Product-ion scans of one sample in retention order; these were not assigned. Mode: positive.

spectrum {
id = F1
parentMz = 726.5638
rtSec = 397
     peak_mz       I(rel)
-------------------------
    362.2770          999
    363.2802          709
    585.5140          620
    365.2645          563
    361.2734          549
    364.2611          393
    366.2666          316
    708.5161          104
    485.2830           97
    486.2867           95
    584.5057           93
    583.5078           57
    203.1788           48
    280.2715           43
    724.2172           41
    204.1829           40
    267.2873           39
    279.2679           36
    270.2305           34
    266.2844           34
    484.2806           34
    439.3003           28
}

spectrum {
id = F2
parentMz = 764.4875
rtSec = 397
     peak_mz       I(rel)
-------------------------
    726.5343          999
    184.0732          452
    579.5320          396
    623.5026          231
    186.0777          212
    185.0763          208
    362.2749          190
    363.2783          131
    585.5142          129
    361.2734           86
    365.2654           85
    364.2617           62
    366.2665           52
    187.0800           51
    708.5281           23
}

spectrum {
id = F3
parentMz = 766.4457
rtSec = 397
     peak_mz       I(rel)
-------------------------
    764.5969          999
    625.5172          280
    579.5366          125
    184.0726          106
    623.5016           68
    726.5340           59
    186.0771           41
    185.0764           39
    764.5199           38
    581.5435           22
    763.5964           22
}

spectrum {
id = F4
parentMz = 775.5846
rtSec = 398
     peak_mz       I(rel)
-------------------------
    386.2772          999
    385.2737          800
    634.5267          475
    390.2769          465
    764.5944          448
    766.5498          419
    391.2794          383
    625.5167          288
    509.2830           65
    757.5361           62
    508.2798           46
    579.5328           38
    633.5228           29
    773.0745           29
    292.3005           27
    623.5046           26
    581.5405           24
}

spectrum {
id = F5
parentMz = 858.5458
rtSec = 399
     peak_mz       I(rel)
-------------------------
    834.6019          999
    184.0731          401
    799.5086          154
    675.5222          101
    524.3712           37
    798.5231           24
    124.9992           23
    674.5190           22
    651.5376           21
    550.3279           21
}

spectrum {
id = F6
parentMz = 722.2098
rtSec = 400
     peak_mz       I(rel)
-------------------------
    700.5271          999
    337.2736          742
    364.2607          290
    551.5010          282
    559.5042          167
    692.5201          160
    460.2835           41
    279.2685           34
    266.2836           33
    313.2750           28
}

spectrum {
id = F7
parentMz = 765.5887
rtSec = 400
     peak_mz       I(rel)
-------------------------
    700.5256          999
    746.5030          442
    337.2724          371
    580.5387          302
    551.5050          213
    624.5029          170
    184.0729          149
    692.5211          145
    577.5179          144
    364.2593          141
    559.5040          130
    746.5775          125
    746.5423           82
    703.4584           79
    579.5389           53
    746.6340           45
    722.5052           38
    185.0761           35
    186.0775           34
    460.2825           34
    605.4880           31
    559.5359           30
}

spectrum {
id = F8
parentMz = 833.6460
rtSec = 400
     peak_mz       I(rel)
-------------------------
    786.5989          999
    184.0729          490
    466.2723           29
}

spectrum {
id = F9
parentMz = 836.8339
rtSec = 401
     peak_mz       I(rel)
-------------------------
    184.0725          999
    185.0750          450
    186.0768          241
    833.9384          163
    651.5331          119
    834.6011           69
    124.9997           55
    786.5975           35
     86.0970           23
    525.3720           22
}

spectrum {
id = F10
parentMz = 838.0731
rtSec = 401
     peak_mz       I(rel)
-------------------------
    184.0729          999
    185.0760          339
    186.0773          184
    653.5408           72
    124.9996           34
    651.5253           33
    652.5346           26
}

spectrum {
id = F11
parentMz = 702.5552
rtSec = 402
     peak_mz       I(rel)
-------------------------
    579.5343          999
    694.5356          187
    561.5241          157
    553.5081           62
    337.2708           45
    339.2817           44
    338.2796           44
    365.2685           37
    364.2701           25
    253.2536           24
    553.5290           20
}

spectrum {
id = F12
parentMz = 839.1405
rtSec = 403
     peak_mz       I(rel)
-------------------------
    776.5588          999
    635.5406          792
    387.2903           94
    654.5551           50
    184.0727           42
    390.2770           39
}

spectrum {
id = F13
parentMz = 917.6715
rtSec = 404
     peak_mz       I(rel)
-------------------------
    856.5848          999
    797.5062          233
    673.5134          203
    834.5999           50
    776.5589           24
}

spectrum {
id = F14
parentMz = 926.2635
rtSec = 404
     peak_mz       I(rel)
-------------------------
    856.5801          999
    797.5087          156
    834.5970          154
    673.5187          134
    926.2700           77
    786.5900           23
    917.6693           21
    917.7244           21
}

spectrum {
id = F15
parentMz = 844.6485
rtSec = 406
     peak_mz       I(rel)
-------------------------
    810.5995          999
    786.5999          952
    184.0724          705
    844.6466          234
    703.5631           60
    524.3638           39
    124.9989           26
}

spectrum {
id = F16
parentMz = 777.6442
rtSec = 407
     peak_mz       I(rel)
-------------------------
    777.6441          999
    184.0734          343
    520.5085          229
    264.2688          128
    740.5378           84
    719.5675           75
    636.5416           39
    388.2909           27
    387.2899           23
    502.4976           19
    282.2797           17
    391.2800           12
    252.2677           12
    390.2791           11
    681.4819            9
    362.2780            7
}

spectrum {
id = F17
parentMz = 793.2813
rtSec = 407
     peak_mz       I(rel)
-------------------------
    652.5359          999
    651.5332          831
    654.0100           69
    653.6058           65
    654.5957           62
    654.2078           57
    341.3051           55
    650.4613           40
    791.0289           36
    342.3085           34
    654.4069           31
    354.2798           30
    385.2736           29
    355.2821           28
    654.2300           28
    386.2772           25
    267.2680           21
}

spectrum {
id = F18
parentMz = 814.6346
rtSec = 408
     peak_mz       I(rel)
-------------------------
    652.5365          999
    673.5159          445
    771.4933          307
    184.0731          303
    809.6407          297
    809.5823          194
    810.5902          173
    651.5305          145
    185.0759           85
    629.5480           78
    186.0776           59
    164.0083           53
    808.5801           42
    691.5159           23
    811.9444           20
}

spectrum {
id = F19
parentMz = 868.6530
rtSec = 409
     peak_mz       I(rel)
-------------------------
    810.5989          999
    862.6306          357
    868.6520          262
    832.5831          177
    184.0730          176
    814.5366          104
    820.5975           37
    727.5649           22
    773.5067           21
}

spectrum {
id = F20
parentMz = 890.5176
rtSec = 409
     peak_mz       I(rel)
-------------------------
    810.6019          999
    868.6475          234
    862.6328          162
    184.0739          155
    830.5014           93
    832.5821           71
    727.5635           28
    787.4553           25
}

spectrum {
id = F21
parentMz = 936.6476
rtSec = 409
     peak_mz       I(rel)
-------------------------
    936.6478          999
    810.6005          779
    184.0729          170
    830.4969          165
    868.6495          148
    862.6306          129
    787.4613           66
    793.5518           63
    832.5858           62
    652.5370           30
    919.5073           27
    814.5277           22
    727.5591           20
    367.1934           19
}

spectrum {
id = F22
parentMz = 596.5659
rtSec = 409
     peak_mz       I(rel)
-------------------------
     59.0643          999
}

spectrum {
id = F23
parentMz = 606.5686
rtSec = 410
     peak_mz       I(rel)
-------------------------
    596.5733          999
    239.1466          245
    133.0843          103
    314.8811           53
     89.0635           37
}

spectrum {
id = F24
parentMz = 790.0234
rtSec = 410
     peak_mz       I(rel)
-------------------------
    762.5897          999
    651.5376          236
    184.0742          176
    385.2698          125
    185.0775           47
    378.2798           38
    621.5264           23
    762.5164           23
    186.0780           23
}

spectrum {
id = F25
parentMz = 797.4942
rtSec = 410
     peak_mz       I(rel)
-------------------------
    652.5403          999
    653.5438          617
    793.5586          277
    794.5656          229
    651.5312          120
    608.5692           86
    656.5549           51
    628.5405           32
    654.5423           25
}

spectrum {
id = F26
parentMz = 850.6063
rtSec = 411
     peak_mz       I(rel)
-------------------------
    652.5389          999
    850.6125          852
    653.5399          619
    797.5809          567
    651.5317          437
    792.5518          334
    793.5549          292
    608.5698          260
    794.5611          242
    656.5512          168
    628.5401          108
    654.5460           87
    184.0737           61
    655.5463           45
    607.5698           27
}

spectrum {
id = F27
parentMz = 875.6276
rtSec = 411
     peak_mz       I(rel)
-------------------------
    651.5343          999
    850.6112          538
    652.5369          376
    792.5573          222
    875.6285          221
    653.5440          211
    797.5828          193
    793.5576          108
    608.5677           85
    794.5589           78
    774.5400           69
    656.5508           55
    628.5389           38
    654.5432           31
    184.0741           30
}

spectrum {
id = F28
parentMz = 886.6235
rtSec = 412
     peak_mz       I(rel)
-------------------------
    886.6314          999
    651.5356          885
    792.5524          543
    879.6575          267
    184.0736          200
    850.6163          148
    879.5784          116
    875.6310          104
    652.5410           68
    653.5388           41
    797.5867           27
    774.5367           25
}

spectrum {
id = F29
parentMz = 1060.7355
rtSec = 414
     peak_mz       I(rel)
-------------------------
    836.6135          999
   1060.7360          211
    184.0732          173
    651.5326           61
}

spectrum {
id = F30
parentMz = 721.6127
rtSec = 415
     peak_mz       I(rel)
-------------------------
    184.0738          999
    185.0764          130
    719.2900           21
}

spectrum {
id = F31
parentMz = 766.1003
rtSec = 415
     peak_mz       I(rel)
-------------------------
    721.5916          999
    184.0733          153
    707.4910          152
    720.5889          123
    625.5109           33
    185.0766           23
}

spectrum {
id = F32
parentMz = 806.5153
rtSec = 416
     peak_mz       I(rel)
-------------------------
    774.5995          999
    184.0733          278
    748.6069           98
    651.5318           91
    665.5439           71
    763.4573           26
}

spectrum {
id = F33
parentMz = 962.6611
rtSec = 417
     peak_mz       I(rel)
-------------------------
    962.6620          999
    806.5677          450
    774.5975          184
    184.0732          172
    748.6101           52
    651.5366           50
    665.5489           44
    806.4899           32
    763.4539           17
}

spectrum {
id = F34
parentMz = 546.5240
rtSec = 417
     peak_mz       I(rel)
-------------------------
    546.5237          999
    262.2519          718
    301.1411          602
    280.2621           98
    528.5096           78
    250.2510           65
    516.5130           28
    284.2950           24
}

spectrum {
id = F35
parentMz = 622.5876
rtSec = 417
     peak_mz       I(rel)
-------------------------
    622.5856          999
    546.5233          990
    262.2534          805
     59.0633          374
    301.1393          347
    280.2641          104
    528.5079           83
    250.2531           59
    516.5082           20
}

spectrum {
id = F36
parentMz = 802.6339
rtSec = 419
     peak_mz       I(rel)
-------------------------
    790.5345          999
    744.5864          964
    649.5129          219
    184.0724          186
    746.5977          142
    747.4920          113
    413.3043           67
    605.5474           63
    734.5673           62
    390.2734           33
    627.5337           24
    661.5561           22
}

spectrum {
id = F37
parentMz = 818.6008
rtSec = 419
     peak_mz       I(rel)
-------------------------
    818.6129          999
    760.5824          621
    744.5872          591
    802.6030          352
    184.0727          282
    790.5305          205
    762.5851          113
    677.5466           79
    413.3041           37
    633.5756           32
    649.5147           31
    746.5995           27
    761.5838           18
    747.4905           17
    661.5499           17
    390.2762           13
}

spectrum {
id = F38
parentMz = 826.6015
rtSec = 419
     peak_mz       I(rel)
-------------------------
    818.6087          999
    760.5809          570
    826.6043          204
    744.5833          168
    184.0732          127
    762.5856          110
    802.6127           95
    677.5447           74
    790.5259           57
    627.5248           56
    768.5517           52
    633.5847           22
}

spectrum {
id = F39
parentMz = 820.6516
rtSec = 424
     peak_mz       I(rel)
-------------------------
    762.5994          999
    820.6442          304
    184.0734          143
    385.2752           94
    392.2946           43
    635.5420           21
}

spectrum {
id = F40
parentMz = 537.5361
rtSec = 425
     peak_mz       I(rel)
-------------------------
    537.5404          999
    265.2675          447
    264.2666          262
    266.2785          260
    282.2820          259
    519.5330           73
    284.2880           72
    283.2775           72
    267.2727           70
    253.2637           51
    252.2706           51
    121.0980           47
    519.5079           37
    254.2715           34
    401.4072           22
    299.2962           19
}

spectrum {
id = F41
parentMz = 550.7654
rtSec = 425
     peak_mz       I(rel)
-------------------------
    537.5335          999
    265.2733          389
    282.2760          316
    264.2661          192
    266.2697          176
    266.2833           92
    519.5184           86
    281.2916           67
    283.2826           48
    267.2809           42
    299.3072           41
    284.2851           32
    252.2663           30
    294.2800           24
    150.1358           23
    253.2720           22
}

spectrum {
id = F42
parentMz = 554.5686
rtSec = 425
     peak_mz       I(rel)
-------------------------
    536.5295          999
    265.2708          321
    264.2675          193
    266.2742          172
    518.5201           92
    283.2813           46
    537.5300           36
    534.5211           31
    253.2703           31
    282.2787           29
    284.2838           28
    506.5180           26
}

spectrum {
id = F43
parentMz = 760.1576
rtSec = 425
     peak_mz       I(rel)
-------------------------
    184.0725          999
    752.5580          786
    389.3054          316
    536.5320          250
    364.2580          125
    611.5392          118
    185.0760           87
    265.2698           57
    266.2762           36
    554.5399           34
    264.2679           30
    518.5218           26
}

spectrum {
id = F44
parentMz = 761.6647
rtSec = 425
     peak_mz       I(rel)
-------------------------
    184.0723          999
    752.5563          206
    185.0752          157
    759.6395          115
    536.5270           47
    186.0763           34
    389.3049           33
    611.5413           23
}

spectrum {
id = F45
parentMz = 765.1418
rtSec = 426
     peak_mz       I(rel)
-------------------------
    761.6100          999
    184.0724          747
    760.6241          447
    762.5997          229
    185.0751          219
    186.0762          128
    752.5615           50
    759.6382           27
}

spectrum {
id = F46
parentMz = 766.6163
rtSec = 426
     peak_mz       I(rel)
-------------------------
    766.6090          999
    764.6041          464
    184.0719          323
    761.6048          221
    185.0753          126
    186.0762          109
    760.6243           91
    762.5959           42
    187.0798           24
    752.5513           13
    625.5192           10
}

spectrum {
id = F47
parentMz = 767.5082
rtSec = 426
     peak_mz       I(rel)
-------------------------
    765.6095          999
    764.6087          431
    184.0720          317
    761.6118          219
    185.0751          171
    186.0763          152
    760.6172           90
    762.5879           51
    187.0785           44
    760.5705           32
    625.5120           26
}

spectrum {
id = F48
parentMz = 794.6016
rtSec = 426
     peak_mz       I(rel)
-------------------------
    784.5823          999
    653.5476          275
    725.5076          185
    601.5132          121
    579.5341           50
    766.6111           42
    184.0726           31
    765.6144           21
}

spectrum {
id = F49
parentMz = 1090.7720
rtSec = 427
     peak_mz       I(rel)
-------------------------
    838.6312          999
   1090.7769          289
    184.0723          186
}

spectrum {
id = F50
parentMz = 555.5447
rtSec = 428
     peak_mz       I(rel)
-------------------------
    536.5296          999
    537.5319          564
    265.2715          498
    266.2747          296
    264.2692          253
    555.5459          122
    518.5203           83
    283.2819           73
    267.2780           54
    253.2729           50
    519.5271           45
    535.5278           40
    284.2873           37
    252.2684           30
    282.2810           30
    254.2766           26
    506.5172           26
    507.5280           21
}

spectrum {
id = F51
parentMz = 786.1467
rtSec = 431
     peak_mz       I(rel)
-------------------------
    579.5344          999
    184.0733          214
    720.5547           69
    253.2539           26
}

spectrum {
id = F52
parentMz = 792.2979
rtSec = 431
     peak_mz       I(rel)
-------------------------
    651.5342          999
    786.6508          533
    184.0733          478
    185.0760          209
    186.0772          199
    579.5342           97
    785.6540           91
    187.0802           42
    788.6191           31
    790.1028           21
}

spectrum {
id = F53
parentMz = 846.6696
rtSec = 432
     peak_mz       I(rel)
-------------------------
    788.6154          999
    846.6701          233
    184.0736          121
    792.6273           47
}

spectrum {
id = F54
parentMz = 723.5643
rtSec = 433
     peak_mz       I(rel)
-------------------------
    582.5452          999
    723.5631          820
    605.3170          492
    580.5362          284
    279.1156          254
    581.5409          202
    223.0526          109
    271.2062           70
    335.1788           68
    297.1276           39
    343.0897           39
    215.1429           35
    493.1910           34
    361.0972           29
    241.0629           27
    549.2576           25
    579.5347           22
}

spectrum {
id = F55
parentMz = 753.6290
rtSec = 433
     peak_mz       I(rel)
-------------------------
    362.2776          999
    361.2739          909
    612.5430          761
    392.2927          743
    393.2965          724
    485.2860          141
    735.5518          136
    484.2831          106
    203.1794           73
    307.3000           67
    308.3033           62
    611.5406           61
    294.3159           59
    295.3195           53
    751.1647           52
    269.2264           51
    582.5464           46
    270.2300           45
    723.5677           42
    467.3333           42
    204.1831           39
    466.3297           37
}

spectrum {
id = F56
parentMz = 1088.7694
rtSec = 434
     peak_mz       I(rel)
-------------------------
   1088.7662          999
    791.6247          313
    762.5958          270
    820.6017          230
    184.0732           87
    679.5642           77
    760.5032            8
}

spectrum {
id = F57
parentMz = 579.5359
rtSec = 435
     peak_mz       I(rel)
-------------------------
    579.5331          999
    515.4135          892
    329.2143          304
    532.4399          189
    301.1416          106
    143.0167           82
    561.5446           28
    347.2236           28
}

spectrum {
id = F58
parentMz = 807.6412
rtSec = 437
     peak_mz       I(rel)
-------------------------
    774.5417          999
    184.0727          202
    731.4921          189
    774.6541          122
    752.5571           84
    633.5223           57
    605.5528           57
    579.5318           41
    185.0764           38
    748.5615           29
    720.5510           26
    611.5434           26
    666.5913           21
}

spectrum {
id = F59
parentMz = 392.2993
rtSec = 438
     peak_mz       I(rel)
-------------------------
    149.0226          999
    150.0262          487
    301.1407          401
    167.0330          145
    168.0361           69
    280.1632           60
    337.2137           47
    279.1591           39
     71.0869           32
}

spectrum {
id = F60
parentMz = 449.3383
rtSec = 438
     peak_mz       I(rel)
-------------------------
    149.0230          999
     59.0629          487
    150.0251          485
    301.1415          303
    392.2875          275
    167.0338          137
    449.3358          115
    168.0356           77
    279.1595           42
    280.1596           40
    337.2087           39
}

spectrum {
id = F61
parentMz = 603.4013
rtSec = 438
     peak_mz       I(rel)
-------------------------
    149.0227          999
    301.1381          616
    150.0248          486
    392.2881          474
    449.3381          299
    167.0326          220
    280.1656          144
    168.0376          103
    449.3690           56
    337.1178           32
    337.2241           24
    279.1526           22
    279.1655           22
}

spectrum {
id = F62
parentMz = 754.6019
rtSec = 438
     peak_mz       I(rel)
-------------------------
    613.5529          999
    605.5486          768
    362.2764           26
}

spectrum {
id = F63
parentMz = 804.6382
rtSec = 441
     peak_mz       I(rel)
-------------------------
    780.5922          999
    639.5706          955
    746.5947          156
    605.5486           62
    184.0728           45
    413.3024           43
    773.6435           25
    663.5744           23
}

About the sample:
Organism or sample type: Mus musculus
Run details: time: 1 year old; genotype: Abca1/Abcg1 double knockout, rod specific; material: retinal tissue
Data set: Metabolomics Workbench ST000682 - GNPS - Retinal tissue knockout to study efflux of cholesterol (AGCA1/G1 double KO - TY and LysM cre) - part II
Tags: Metabolomics Workbench, ST000682, MS analysis
